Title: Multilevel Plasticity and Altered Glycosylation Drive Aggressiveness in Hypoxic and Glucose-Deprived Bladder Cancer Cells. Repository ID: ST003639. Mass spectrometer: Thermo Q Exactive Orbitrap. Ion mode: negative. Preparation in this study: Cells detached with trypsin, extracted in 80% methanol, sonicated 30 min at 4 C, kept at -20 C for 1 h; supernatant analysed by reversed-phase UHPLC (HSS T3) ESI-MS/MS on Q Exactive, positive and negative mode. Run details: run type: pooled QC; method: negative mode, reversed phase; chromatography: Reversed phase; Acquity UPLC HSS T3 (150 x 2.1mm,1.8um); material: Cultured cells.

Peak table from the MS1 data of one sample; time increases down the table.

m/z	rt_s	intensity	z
101.060	725	4.4e4	-
144.110	725	4.3e4	-
235.989	726	2.5e5	-
182.997	726	5.1e4	-
372.989	726	4.8e4	-
187.097	726	4.5e4	-
397.228	728	2.0e5	-
134.035	728	4.6e4	-
486.287	728	4.1e4	-
183.992	729	2.1e5	-
269.249	729	6.8e4	-
169.087	729	5.2e4	-
377.274	729	4.3e4	-
225.796	729	4.2e4	-
182.922	729	4.2e4	-
221.801	730	6.0e4	-
208.098	730	5.2e4	-
201.016	730	4.3e4	-
344.958	730	3.6e4	-
191.035	730	3.5e4	-
441.254	732	1.0e5	-
159.886	732	7.3e4	-
273.021	732	6.5e4	-
349.207	733	1.5e5	-
116.933	733	7.5e4	-
810.568	733	4.4e4	-
748.570	733	4.1e4	-
142.015	734	6.8e4	-
137.035	734	4.9e4	-
112.954	736	1.1e5	-
313.079	737	6.7e4	-
180.016	737	4.3e4	-
127.000	737	4.1e4	-
113.017	737	4.0e4	-
185.155	737	3.9e4	-
197.004	738	2.0e5	-
143.907	738	5.4e4	-
269.213	738	5.1e4	-
307.196	738	4.3e4	-
140.980	740	2.1e5	-
152.986	740	6.7e4	-
188.935	740	4.9e4	-
219.984	740	4.7e4	-
329.271	741	3.3e5	1
368.243	741	2.8e5	1
459.329	741	2.3e5	1
467.262	741	1.0e5	-
505.334	741	1.0e5	-
319.242	741	7.4e4	-
495.305	741	6.7e4	-
161.058	741	6.0e4	-
207.051	741	5.4e4	-
208.098	741	5.4e4	-
850.562	741	4.9e4	-
173.082	741	4.3e4	-
153.868	741	3.6e4	-
379.253	742	2.6e5	-
351.253	742	1.4e5	-
429.335	742	1.2e5	-
567.538	742	9.2e4	-
196.853	742	5.5e4	-
128.035	742	4.9e4	-
230.140	742	4.8e4	-
420.336	742	4.6e4	-
745.507	742	4.2e4	-
412.345	744	2.6e5	1
402.316	744	9.7e4	-
191.035	744	4.3e4	-
133.015	745	7.1e4	-
133.051	745	6.0e4	-
156.991	745	5.9e4	-
131.023	745	5.7e4	-
144.110	745	4.4e4	-
138.970	746	1.4e5	-
217.098	746	5.0e4	-
154.014	746	4.4e4	-
175.026	747	4.7e4	-
161.021	747	4.7e4	-
248.961	747	4.1e4	-
112.954	749	1.9e5	-
341.197	749	1.0e5	-
219.176	749	6.5e4	-
137.035	749	5.2e4	-
138.860	749	4.7e4	-
169.087	749	4.4e4	-
112.981	749	4.2e4	-
571.471	750	2.8e5	-
573.487	750	1.0e5	-
309.281	750	7.9e4	-
134.047	750	6.6e4	-
371.877	750	4.8e4	-
194.856	751	6.2e4	-
554.481	751	4.9e4	-
202.009	751	4.4e4	-
582.512	753	1.8e5	1
574.479	753	8.7e4	-
146.005	753	7.7e4	-
544.452	753	7.1e4	-
201.016	753	5.0e4	-
742.542	753	4.7e4	-
